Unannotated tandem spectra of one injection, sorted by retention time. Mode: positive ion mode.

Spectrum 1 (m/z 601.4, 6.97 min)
117.1 (2%)
133.1 (1%)
144.1 (2%)
177.1 (2%)
599.0 (1%)
599.6 (1%)
601.0 (9%)
601.3 (5%)
601.4 (100%)
601.6 (4%)

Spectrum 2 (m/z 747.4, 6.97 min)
133.1 (7%)
141.1 (3%)
743.9 (8%)
744.4 (5%)
744.9 (7%)
745.4 (5%)
745.4 (3%)
745.7 (8%)
747.0 (3%)
747.4 (100%)

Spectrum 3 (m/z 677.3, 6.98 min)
117.1 (6%)
133.1 (13%)
177.1 (7%)
191.1 (5%)
199.2 (6%)
249.1 (5%)
338.1 (5%)
675.4 (13%)
677.3 (100%)
677.7 (6%)

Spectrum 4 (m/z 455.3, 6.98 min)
83.1 (4%)
146.4 (4%)
274.2 (4%)
356.1 (3%)
366.1 (3%)
452.3 (9%)
453.3 (7%)
453.4 (4%)
455.3 (100%)
455.4 (4%)

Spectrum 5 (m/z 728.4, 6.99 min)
133.1 (11%)
175.1 (7%)
177.1 (8%)
685.3 (28%)
686.3 (22%)
687.3 (6%)
726.4 (8%)
728.0 (20%)
728.4 (100%)
728.7 (6%)

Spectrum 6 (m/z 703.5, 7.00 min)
117.1 (4%)
133.1 (3%)
177.1 (3%)
191.1 (3%)
199.1 (3%)
700.0 (13%)
700.5 (10%)
701.0 (5%)
701.5 (4%)
703.5 (100%)

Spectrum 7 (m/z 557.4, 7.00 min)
117.1 (1%)
155.6 (1%)
191.1 (2%)
234.1 (1%)
317.2 (1%)
554.5 (1%)
554.9 (2%)
555.4 (2%)
557.4 (1%)
557.4 (100%)

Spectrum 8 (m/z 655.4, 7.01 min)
144.1 (5%)
177.1 (6%)
197.2 (3%)
199.1 (3%)
235.2 (3%)
652.8 (4%)
653.4 (11%)
655.1 (4%)
655.4 (100%)
655.5 (5%)

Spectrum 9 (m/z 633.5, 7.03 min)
117.1 (3%)
133.1 (7%)
144.1 (3%)
147.1 (5%)
191.1 (4%)
621.5 (5%)
630.2 (3%)
631.5 (8%)
633.5 (100%)
633.8 (4%)

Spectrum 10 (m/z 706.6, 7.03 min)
177.1 (5%)
495.3 (6%)
551.4 (7%)
607.5 (9%)
663.5 (8%)
664.5 (5%)
703.6 (30%)
704.6 (21%)
706.6 (100%)
706.9 (5%)

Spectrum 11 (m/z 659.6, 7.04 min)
117.1 (3%)
131.1 (3%)
133.1 (4%)
141.2 (3%)
495.3 (5%)
656.0 (7%)
656.5 (7%)
657.0 (5%)
657.5 (3%)
659.6 (100%)

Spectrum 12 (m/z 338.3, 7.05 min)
97.1 (58%)
107.1 (77%)
111.1 (56%)
121.1 (83%)
135.1 (100%)
139.1 (58%)
149.1 (96%)
163.1 (84%)
321.3 (81%)
338.3 (80%)

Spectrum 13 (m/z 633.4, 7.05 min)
133.1 (4%)
141.2 (4%)
175.1 (2%)
177.1 (3%)
199.1 (4%)
630.1 (2%)
630.4 (3%)
631.4 (4%)
633.4 (100%)
633.7 (4%)

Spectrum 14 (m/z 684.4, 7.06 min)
117.1 (3%)
133.1 (3%)
141.2 (4%)
171.2 (3%)
177.1 (4%)
621.4 (4%)
682.4 (12%)
684.1 (16%)
684.4 (100%)
684.7 (3%)

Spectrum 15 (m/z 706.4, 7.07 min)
133.1 (6%)
495.2 (12%)
551.3 (10%)
607.4 (10%)
663.4 (11%)
703.1 (11%)
703.4 (15%)
703.5 (10%)
704.5 (12%)
706.4 (100%)

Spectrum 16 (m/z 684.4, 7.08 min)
117.1 (4%)
133.1 (4%)
177.1 (4%)
639.3 (5%)
639.7 (4%)
679.4 (4%)
682.4 (7%)
682.7 (6%)
684.0 (8%)
684.4 (100%)

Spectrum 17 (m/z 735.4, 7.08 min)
117.1 (4%)
133.1 (4%)
213.1 (4%)
732.0 (13%)
732.4 (14%)
732.7 (12%)
733.1 (5%)
733.4 (4%)
733.4 (6%)
735.4 (100%)

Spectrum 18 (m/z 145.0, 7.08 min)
103.9 (73%)
104.9 (5%)
105.9 (34%)
121.9 (100%)
123.9 (47%)
131.9 (87%)
133.9 (25%)

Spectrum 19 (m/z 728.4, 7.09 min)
133.1 (6%)
199.1 (6%)
331.2 (5%)
387.2 (4%)
662.9 (5%)
685.3 (48%)
686.3 (22%)
687.3 (6%)
726.4 (8%)
728.4 (100%)

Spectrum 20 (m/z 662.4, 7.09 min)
439.1 (12%)
495.2 (34%)
496.2 (13%)
551.3 (25%)
552.3 (12%)
607.3 (11%)
608.3 (10%)
659.4 (22%)
660.4 (14%)
662.4 (100%)

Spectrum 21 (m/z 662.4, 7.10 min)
439.2 (7%)
495.2 (20%)
496.2 (10%)
551.3 (18%)
552.3 (7%)
607.3 (11%)
659.5 (14%)
660.5 (10%)
662.4 (100%)
662.7 (6%)

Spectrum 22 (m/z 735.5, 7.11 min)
133.1 (7%)
144.1 (4%)
177.1 (5%)
688.1 (5%)
688.4 (7%)
732.1 (7%)
732.4 (13%)
732.8 (9%)
733.5 (6%)
735.5 (100%)

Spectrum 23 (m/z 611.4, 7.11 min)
117.1 (3%)
133.1 (4%)
141.2 (4%)
228.2 (4%)
590.7 (3%)
591.0 (4%)
609.4 (11%)
609.7 (11%)
611.4 (100%)
611.5 (9%)

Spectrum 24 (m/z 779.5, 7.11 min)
133.1 (4%)
175.1 (5%)
177.1 (5%)
199.1 (4%)
623.3 (4%)
713.4 (6%)
732.4 (5%)
737.1 (4%)
777.5 (8%)
779.5 (100%)

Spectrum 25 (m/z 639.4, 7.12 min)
133.1 (10%)
144.1 (12%)
177.1 (8%)
185.1 (10%)
199.1 (9%)
639.1 (11%)
639.4 (96%)
639.5 (13%)
639.6 (8%)
639.7 (100%)

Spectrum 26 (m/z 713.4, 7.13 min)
141.2 (3%)
173.1 (3%)
175.1 (4%)
177.1 (7%)
553.3 (4%)
688.1 (4%)
688.4 (4%)
711.5 (7%)
713.4 (100%)
713.5 (6%)

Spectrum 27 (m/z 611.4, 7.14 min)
117.1 (4%)
133.1 (5%)
141.2 (3%)
166.1 (5%)
177.1 (4%)
609.4 (8%)
609.7 (6%)
611.0 (5%)
611.4 (100%)
611.5 (6%)

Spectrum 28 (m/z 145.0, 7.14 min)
48.0 (4%)
103.9 (62%)
105.0 (5%)
105.9 (19%)
122.0 (100%)
124.0 (55%)
132.0 (61%)
133.0 (6%)
133.8 (4%)
133.9 (40%)

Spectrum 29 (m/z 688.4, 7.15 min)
117.1 (13%)
141.2 (12%)
679.4 (9%)
684.9 (41%)
685.4 (50%)
685.9 (16%)
686.4 (40%)
688.1 (83%)
688.4 (100%)
688.7 (56%)

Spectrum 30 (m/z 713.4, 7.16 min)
102.1 (3%)
117.1 (3%)
175.1 (3%)
177.1 (5%)
199.1 (4%)
303.2 (3%)
688.7 (3%)
711.5 (8%)
713.3 (4%)
713.4 (100%)

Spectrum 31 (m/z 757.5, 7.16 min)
117.1 (5%)
133.1 (5%)
141.2 (5%)
199.1 (5%)
737.1 (6%)
737.4 (5%)
755.4 (10%)
755.8 (5%)
757.3 (6%)
757.5 (100%)

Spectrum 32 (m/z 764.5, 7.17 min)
101.1 (4%)
133.1 (4%)
175.1 (5%)
177.1 (4%)
205.1 (4%)
389.2 (4%)
722.1 (5%)
761.5 (5%)
762.5 (6%)
764.5 (100%)

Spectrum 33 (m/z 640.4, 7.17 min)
157.1 (4%)
177.1 (11%)
215.2 (4%)
250.2 (5%)
595.3 (4%)
638.4 (4%)
638.7 (4%)
640.0 (13%)
640.4 (100%)
640.7 (4%)

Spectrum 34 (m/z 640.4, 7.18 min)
133.1 (6%)
151.1 (4%)
177.1 (6%)
228.1 (4%)
247.0 (4%)
283.2 (4%)
595.3 (5%)
640.0 (15%)
640.4 (100%)
640.7 (5%)

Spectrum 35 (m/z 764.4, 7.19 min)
101.1 (4%)
124.1 (4%)
133.1 (6%)
141.2 (4%)
215.2 (4%)
387.2 (4%)
761.5 (16%)
762.5 (9%)
764.4 (100%)
764.8 (5%)

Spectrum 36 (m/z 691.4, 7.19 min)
141.2 (5%)
177.1 (5%)
250.2 (5%)
359.2 (6%)
688.0 (8%)
688.4 (20%)
688.7 (11%)
689.0 (6%)
689.4 (7%)
691.4 (100%)

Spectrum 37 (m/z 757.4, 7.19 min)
133.1 (9%)
141.1 (9%)
199.1 (11%)
691.4 (10%)
737.1 (6%)
737.4 (9%)
755.4 (9%)
757.1 (8%)
757.3 (6%)
757.4 (100%)

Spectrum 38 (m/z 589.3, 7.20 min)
133.1 (5%)
166.1 (4%)
171.2 (3%)
189.0 (3%)
219.1 (3%)
230.6 (4%)
331.2 (4%)
563.3 (4%)
587.4 (6%)
589.3 (100%)

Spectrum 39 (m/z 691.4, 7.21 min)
133.1 (6%)
177.1 (4%)
199.2 (3%)
221.1 (5%)
303.1 (3%)
644.3 (4%)
688.0 (5%)
688.3 (10%)
688.7 (7%)
691.4 (100%)

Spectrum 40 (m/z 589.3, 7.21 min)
158.1 (5%)
174.0 (6%)
175.0 (5%)
226.1 (6%)
476.2 (6%)
505.2 (6%)
563.3 (5%)
586.0 (5%)
587.3 (17%)
589.3 (100%)

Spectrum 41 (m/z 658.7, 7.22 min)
117.1 (10%)
133.1 (13%)
177.1 (11%)
199.2 (8%)
219.1 (9%)
655.4 (10%)
655.8 (14%)
658.3 (9%)
658.7 (80%)
659.0 (100%)

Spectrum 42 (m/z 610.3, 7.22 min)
133.1 (24%)
141.1 (24%)
177.1 (15%)
182.0 (16%)
199.1 (34%)
283.2 (26%)
417.2 (16%)
610.0 (100%)
610.3 (81%)
610.6 (75%)

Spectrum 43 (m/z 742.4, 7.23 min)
141.1 (7%)
147.1 (5%)
177.1 (6%)
199.1 (4%)
243.1 (4%)
737.4 (6%)
740.4 (7%)
740.7 (10%)
742.0 (8%)
742.4 (100%)

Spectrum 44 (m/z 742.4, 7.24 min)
115.1 (5%)
117.1 (5%)
133.1 (8%)
199.2 (5%)
233.1 (5%)
529.3 (5%)
722.7 (5%)
740.4 (5%)
742.1 (9%)
742.4 (100%)

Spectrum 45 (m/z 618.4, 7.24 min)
393.9 (15%)
413.9 (11%)
415.9 (11%)
455.9 (12%)
475.9 (18%)
477.9 (34%)
539.9 (67%)
557.9 (21%)
616.4 (11%)
618.3 (100%)

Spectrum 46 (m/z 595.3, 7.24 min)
133.1 (20%)
147.1 (13%)
179.0 (15%)
195.0 (16%)
433.2 (20%)
537.3 (13%)
595.0 (29%)
595.3 (77%)
595.4 (31%)
595.7 (100%)

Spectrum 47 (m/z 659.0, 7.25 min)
117.1 (19%)
133.1 (17%)
177.1 (14%)
257.2 (16%)
305.1 (16%)
373.2 (11%)
551.3 (13%)
658.7 (100%)
659.0 (75%)
659.4 (47%)

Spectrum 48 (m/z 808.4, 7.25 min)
117.1 (10%)
133.1 (10%)
177.1 (9%)
199.2 (8%)
279.2 (9%)
317.1 (7%)
565.2 (8%)
742.9 (8%)
804.8 (9%)
808.4 (100%)

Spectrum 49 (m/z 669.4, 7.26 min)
133.1 (13%)
145.1 (6%)
177.1 (9%)
199.1 (6%)
213.1 (7%)
543.3 (6%)
622.0 (25%)
623.0 (7%)
667.5 (7%)
669.5 (100%)

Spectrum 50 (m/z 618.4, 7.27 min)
352.0 (10%)
394.0 (22%)
414.0 (11%)
416.0 (13%)
456.0 (24%)
476.0 (20%)
478.0 (40%)
540.0 (100%)
558.0 (24%)
618.4 (93%)

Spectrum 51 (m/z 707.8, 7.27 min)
177.1 (15%)
199.1 (21%)
199.2 (13%)
233.2 (15%)
243.2 (15%)
705.5 (19%)
706.0 (18%)
707.4 (59%)
707.8 (100%)
708.1 (51%)

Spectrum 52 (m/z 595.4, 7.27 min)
117.1 (18%)
177.1 (25%)
195.1 (18%)
415.3 (18%)
433.3 (18%)
595.0 (18%)
595.1 (18%)
595.4 (100%)
595.5 (53%)
595.7 (85%)

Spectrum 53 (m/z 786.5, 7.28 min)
124.1 (6%)
133.1 (15%)
141.2 (8%)
177.1 (8%)
199.1 (6%)
272.2 (8%)
389.2 (6%)
783.8 (7%)
786.2 (9%)
786.5 (100%)

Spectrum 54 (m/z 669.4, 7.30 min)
103.1 (5%)
133.1 (5%)
141.2 (5%)
144.1 (4%)
161.1 (4%)
622.0 (37%)
667.8 (4%)
669.1 (5%)
669.4 (100%)
669.5 (4%)

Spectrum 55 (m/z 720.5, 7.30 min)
102.1 (7%)
117.1 (14%)
133.1 (12%)
141.2 (7%)
168.1 (7%)
199.2 (9%)
247.0 (11%)
718.4 (8%)
720.5 (100%)
720.6 (7%)

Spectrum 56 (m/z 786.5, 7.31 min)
146.1 (7%)
147.1 (5%)
199.2 (11%)
257.2 (6%)
257.2 (7%)
287.2 (6%)
338.2 (6%)
737.5 (8%)
784.5 (7%)
786.5 (100%)

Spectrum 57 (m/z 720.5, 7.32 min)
101.1 (9%)
144.1 (11%)
147.1 (9%)
177.1 (12%)
191.1 (9%)
219.2 (10%)
243.2 (10%)
401.2 (10%)
445.3 (9%)
720.5 (100%)

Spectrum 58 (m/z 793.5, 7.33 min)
102.1 (16%)
117.1 (26%)
133.1 (14%)
169.1 (13%)
175.1 (13%)
215.2 (13%)
257.2 (13%)
764.5 (17%)
790.5 (19%)
793.5 (100%)

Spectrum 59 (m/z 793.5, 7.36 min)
133.1 (9%)
171.2 (10%)
175.1 (7%)
176.1 (7%)
205.1 (8%)
243.2 (11%)
273.2 (8%)
445.3 (7%)
790.9 (12%)
793.5 (100%)

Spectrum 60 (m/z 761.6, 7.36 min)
141.2 (10%)
161.1 (8%)
235.2 (9%)
243.2 (13%)
243.2 (9%)
445.3 (8%)
719.9 (15%)
721.9 (14%)
737.5 (9%)
761.6 (100%)

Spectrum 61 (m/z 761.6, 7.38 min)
141.2 (12%)
145.1 (7%)
188.1 (8%)
199.2 (12%)
221.1 (7%)
265.2 (10%)
477.3 (7%)
679.5 (9%)
721.9 (13%)
761.6 (100%)

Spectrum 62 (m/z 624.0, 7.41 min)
478.0 (5%)
540.0 (13%)
622.0 (100%)

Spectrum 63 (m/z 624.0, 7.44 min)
478.0 (5%)
540.0 (12%)
622.0 (100%)

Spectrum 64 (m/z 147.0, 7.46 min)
104.0 (78%)
106.0 (43%)
110.1 (8%)
113.0 (9%)
122.0 (100%)
123.0 (24%)
124.0 (83%)
126.0 (9%)
132.0 (64%)
134.0 (50%)

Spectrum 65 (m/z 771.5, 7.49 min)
103.1 (37%)
129.1 (20%)
155.1 (26%)
161.1 (20%)
177.1 (18%)
187.1 (19%)
240.6 (21%)
247.7 (19%)
372.1 (20%)
771.5 (100%)

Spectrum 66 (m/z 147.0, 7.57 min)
56.9 (8%)
83.4 (8%)
101.2 (9%)
103.1 (9%)
104.0 (58%)
106.0 (36%)
122.0 (100%)
124.0 (88%)
132.0 (87%)
134.0 (21%)

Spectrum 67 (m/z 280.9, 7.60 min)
149.0 (52%)
188.9 (30%)
190.9 (100%)
191.9 (27%)
192.9 (39%)
200.9 (25%)
208.9 (79%)
231.9 (27%)
236.9 (39%)
276.9 (26%)

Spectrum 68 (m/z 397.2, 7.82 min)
98.0 (20%)
114.0 (27%)
116.0 (100%)
117.0 (19%)
134.0 (26%)
168.0 (19%)
177.0 (26%)
247.9 (24%)
258.9 (23%)
394.0 (34%)

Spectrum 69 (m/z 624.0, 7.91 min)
478.0 (5%)
540.0 (13%)
558.0 (5%)
622.0 (100%)

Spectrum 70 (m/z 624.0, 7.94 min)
478.0 (5%)
540.0 (12%)
558.0 (5%)
622.0 (100%)

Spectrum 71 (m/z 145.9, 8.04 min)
74.1 (10%)
97.0 (18%)
102.5 (12%)
104.0 (76%)
106.0 (33%)
119.0 (10%)
122.0 (100%)
124.0 (52%)
132.0 (59%)
134.0 (46%)

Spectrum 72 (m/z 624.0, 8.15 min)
478.0 (5%)
540.0 (13%)
558.0 (5%)
622.0 (100%)

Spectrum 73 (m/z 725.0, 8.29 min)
381.9 (18%)
602.0 (20%)
635.1 (19%)
682.0 (26%)
683.9 (39%)
702.0 (100%)
703.0 (35%)
704.0 (36%)
712.0 (40%)
713.9 (24%)

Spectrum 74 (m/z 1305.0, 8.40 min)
304.0 (8%)
602.0 (8%)
683.9 (30%)
685.9 (13%)
702.0 (100%)
703.0 (19%)
704.0 (37%)
712.0 (23%)
713.9 (15%)
1305.0 (12%)

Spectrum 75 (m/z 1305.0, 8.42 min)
622.0 (12%)
683.0 (10%)
684.0 (15%)
686.0 (13%)
702.0 (100%)
703.0 (30%)
704.0 (61%)
705.0 (15%)
712.0 (24%)
714.0 (11%)

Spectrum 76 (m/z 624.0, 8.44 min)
478.0 (5%)
540.0 (12%)
558.0 (4%)
622.0 (100%)

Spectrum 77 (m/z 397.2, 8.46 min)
114.0 (23%)
116.0 (100%)
134.0 (24%)
160.0 (12%)
229.9 (24%)
238.9 (16%)
246.9 (15%)
287.9 (12%)
311.9 (13%)
374.0 (13%)

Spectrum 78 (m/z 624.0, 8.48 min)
478.0 (5%)
540.0 (11%)
622.0 (100%)

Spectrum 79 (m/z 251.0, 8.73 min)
50.4 (11%)
98.0 (10%)
99.0 (13%)
114.0 (22%)
116.0 (100%)
134.0 (30%)
146.5 (10%)
178.9 (14%)
185.0 (15%)
207.0 (13%)

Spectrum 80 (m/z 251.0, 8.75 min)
114.0 (11%)
115.0 (15%)
116.0 (100%)
123.0 (9%)
134.0 (13%)
160.9 (9%)
167.1 (10%)
185.9 (14%)
190.9 (10%)
203.9 (12%)

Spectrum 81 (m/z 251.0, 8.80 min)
114.0 (9%)
116.0 (100%)
134.0 (16%)
153.0 (9%)
160.0 (8%)
167.9 (14%)
203.9 (8%)
208.9 (12%)
223.1 (8%)
246.0 (9%)

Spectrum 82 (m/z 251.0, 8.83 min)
115.0 (10%)
116.0 (100%)
118.0 (16%)
134.0 (22%)
149.9 (9%)
156.4 (7%)
163.0 (7%)
167.9 (10%)
177.9 (10%)
228.0 (7%)

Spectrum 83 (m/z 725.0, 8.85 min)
602.0 (17%)
622.0 (13%)
637.9 (27%)
682.0 (20%)
685.9 (13%)
702.0 (100%)
703.0 (30%)
704.0 (78%)
706.0 (12%)
712.0 (28%)

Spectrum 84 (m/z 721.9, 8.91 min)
87.9 (13%)
102.1 (21%)
561.0 (13%)
619.9 (13%)
622.0 (19%)
634.9 (12%)
682.0 (21%)
683.9 (25%)
702.0 (100%)
712.0 (12%)

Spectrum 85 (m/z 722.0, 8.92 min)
299.0 (13%)
477.0 (13%)
551.6 (14%)
582.0 (24%)
681.9 (23%)
684.0 (21%)
702.0 (100%)
702.1 (12%)
712.0 (20%)
712.0 (14%)

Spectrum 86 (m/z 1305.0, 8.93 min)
683.9 (10%)
685.9 (8%)
702.0 (100%)
703.0 (14%)
704.0 (54%)
705.0 (5%)
712.0 (17%)
714.0 (10%)
1305.0 (12%)

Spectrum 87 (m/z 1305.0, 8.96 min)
684.0 (14%)
685.9 (9%)
702.0 (100%)
703.0 (12%)
704.0 (42%)
704.9 (11%)
712.0 (22%)
713.0 (5%)
714.0 (7%)
1305.0 (8%)

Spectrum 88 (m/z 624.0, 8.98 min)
540.0 (12%)
622.0 (100%)

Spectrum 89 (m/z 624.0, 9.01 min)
478.0 (5%)
540.0 (12%)
622.0 (100%)

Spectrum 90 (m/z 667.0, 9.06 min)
540.0 (14%)
622.0 (100%)
623.0 (14%)

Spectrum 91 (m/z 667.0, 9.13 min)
476.0 (5%)
478.0 (6%)
540.0 (11%)
622.0 (100%)
623.0 (15%)

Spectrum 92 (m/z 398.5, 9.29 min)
116.0 (100%)
117.0 (12%)
134.0 (22%)
160.0 (14%)
185.9 (15%)
252.9 (16%)
274.9 (19%)
311.9 (17%)
313.9 (12%)
394.0 (29%)

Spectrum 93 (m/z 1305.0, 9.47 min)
681.9 (7%)
684.0 (12%)
685.9 (11%)
702.0 (100%)
702.0 (12%)
703.0 (23%)
704.0 (53%)
711.9 (13%)
713.0 (7%)
1305.0 (8%)

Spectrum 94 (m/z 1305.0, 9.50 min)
683.9 (14%)
685.0 (9%)
685.9 (8%)
687.0 (6%)
702.0 (100%)
703.0 (14%)
704.0 (38%)
712.0 (19%)
1305.0 (11%)
1305.0 (7%)

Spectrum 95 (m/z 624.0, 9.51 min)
478.0 (5%)
540.0 (12%)
558.0 (4%)
622.0 (100%)

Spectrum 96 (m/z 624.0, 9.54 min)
478.0 (6%)
540.0 (14%)
558.0 (5%)
622.0 (100%)

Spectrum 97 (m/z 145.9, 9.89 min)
104.0 (65%)
105.0 (8%)
106.0 (35%)
117.5 (11%)
121.9 (9%)
122.0 (100%)
124.0 (49%)
132.0 (60%)
133.0 (9%)
134.0 (35%)

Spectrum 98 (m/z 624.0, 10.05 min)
478.0 (5%)
540.0 (12%)
622.0 (100%)

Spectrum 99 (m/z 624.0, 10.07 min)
476.0 (4%)
478.0 (6%)
540.0 (15%)
558.0 (5%)
622.0 (100%)

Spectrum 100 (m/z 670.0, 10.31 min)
142.0 (13%)
166.4 (14%)
246.6 (14%)
471.1 (11%)
540.0 (17%)
573.4 (12%)
592.6 (12%)
622.0 (100%)
623.0 (21%)
670.0 (18%)

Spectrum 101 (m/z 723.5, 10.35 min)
102.1 (16%)
133.1 (10%)
346.3 (11%)
431.3 (14%)
622.0 (9%)
694.6 (10%)
720.5 (42%)
721.0 (19%)
721.5 (24%)
723.5 (100%)

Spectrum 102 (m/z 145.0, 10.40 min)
46.9 (10%)
104.0 (98%)
106.0 (28%)
112.1 (9%)
122.0 (96%)
124.0 (55%)
132.0 (100%)
132.0 (9%)
133.0 (11%)
134.0 (41%)

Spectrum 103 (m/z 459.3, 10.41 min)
48.4 (7%)
185.1 (6%)
196.0 (6%)
215.0 (6%)
221.1 (6%)
268.3 (10%)
317.8 (7%)
388.7 (7%)
457.3 (20%)
459.3 (100%)

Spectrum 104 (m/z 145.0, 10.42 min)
79.3 (5%)
82.2 (5%)
89.2 (5%)
104.0 (72%)
104.7 (5%)
106.0 (25%)
122.0 (100%)
124.0 (37%)
132.0 (60%)
134.0 (23%)

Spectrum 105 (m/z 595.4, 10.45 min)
107.1 (6%)
172.0 (5%)
199.2 (10%)
251.1 (7%)
268.3 (12%)
332.2 (8%)
374.2 (6%)
401.2 (7%)
509.2 (8%)
595.4 (100%)

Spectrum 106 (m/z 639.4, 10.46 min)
133.1 (19%)
141.2 (13%)
184.0 (12%)
194.4 (16%)
357.2 (12%)
379.9 (14%)
432.1 (12%)
637.4 (25%)
639.4 (100%)
639.5 (15%)

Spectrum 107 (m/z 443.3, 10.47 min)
132.0 (6%)
231.1 (6%)
233.1 (6%)
261.1 (7%)
277.1 (11%)
296.3 (10%)
339.9 (6%)
422.9 (6%)
440.3 (7%)
443.3 (100%)

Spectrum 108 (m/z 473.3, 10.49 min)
169.0 (8%)
173.1 (8%)
244.1 (8%)
244.2 (8%)
372.2 (7%)
471.4 (17%)
473.2 (9%)
473.3 (8%)
473.3 (100%)
473.4 (8%)

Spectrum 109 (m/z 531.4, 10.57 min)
171.0 (5%)
182.4 (8%)
258.0 (5%)
296.3 (5%)
316.2 (10%)
362.1 (5%)
528.3 (19%)
528.8 (19%)
529.8 (6%)
531.4 (100%)

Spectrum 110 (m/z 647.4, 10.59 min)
117.1 (10%)
133.1 (10%)
175.1 (9%)
177.1 (8%)
257.2 (11%)
319.2 (8%)
645.4 (19%)
645.5 (9%)
645.9 (10%)
647.4 (100%)

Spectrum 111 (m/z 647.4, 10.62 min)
141.2 (5%)
177.1 (5%)
191.1 (6%)
199.2 (4%)
331.2 (5%)
439.2 (4%)
644.5 (10%)
645.4 (4%)
645.5 (5%)
647.4 (100%)

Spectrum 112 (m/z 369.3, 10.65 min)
117.0 (6%)
145.0 (13%)
155.0 (6%)
157.0 (7%)
159.0 (10%)
173.0 (7%)
175.0 (7%)
177.0 (8%)
185.0 (7%)
369.3 (100%)

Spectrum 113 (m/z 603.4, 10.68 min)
133.1 (7%)
177.1 (6%)
199.2 (3%)
212.0 (4%)
389.2 (3%)
390.2 (3%)
427.1 (3%)
600.4 (3%)
601.3 (4%)
603.4 (100%)

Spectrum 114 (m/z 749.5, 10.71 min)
133.1 (8%)
141.2 (4%)
177.1 (10%)
199.2 (4%)
448.3 (4%)
681.9 (5%)
746.1 (8%)
747.5 (5%)
749.5 (100%)
749.6 (6%)

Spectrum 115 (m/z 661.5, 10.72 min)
117.1 (3%)
133.1 (2%)
141.2 (2%)
147.1 (2%)
317.2 (2%)
495.2 (2%)
658.8 (2%)
659.4 (5%)
659.9 (2%)
661.5 (100%)

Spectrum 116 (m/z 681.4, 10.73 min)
133.1 (8%)
141.2 (9%)
257.2 (7%)
445.3 (7%)
678.1 (9%)
678.5 (9%)
678.7 (9%)
678.9 (7%)
679.4 (22%)
681.4 (100%)

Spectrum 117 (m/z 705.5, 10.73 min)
133.1 (7%)
147.1 (8%)
151.1 (7%)
177.1 (10%)
663.4 (8%)
702.8 (7%)
703.4 (9%)
703.5 (10%)
703.8 (8%)
705.5 (100%)

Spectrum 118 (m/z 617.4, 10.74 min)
133.1 (2%)
394.0 (2%)
415.9 (2%)
478.0 (3%)
540.0 (4%)
558.0 (3%)
615.4 (2%)
615.9 (4%)
617.4 (3%)
617.4 (100%)

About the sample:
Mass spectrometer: maXis
Sample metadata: run type: blank; method: aqueous extract, maXis
Project: Human dataset
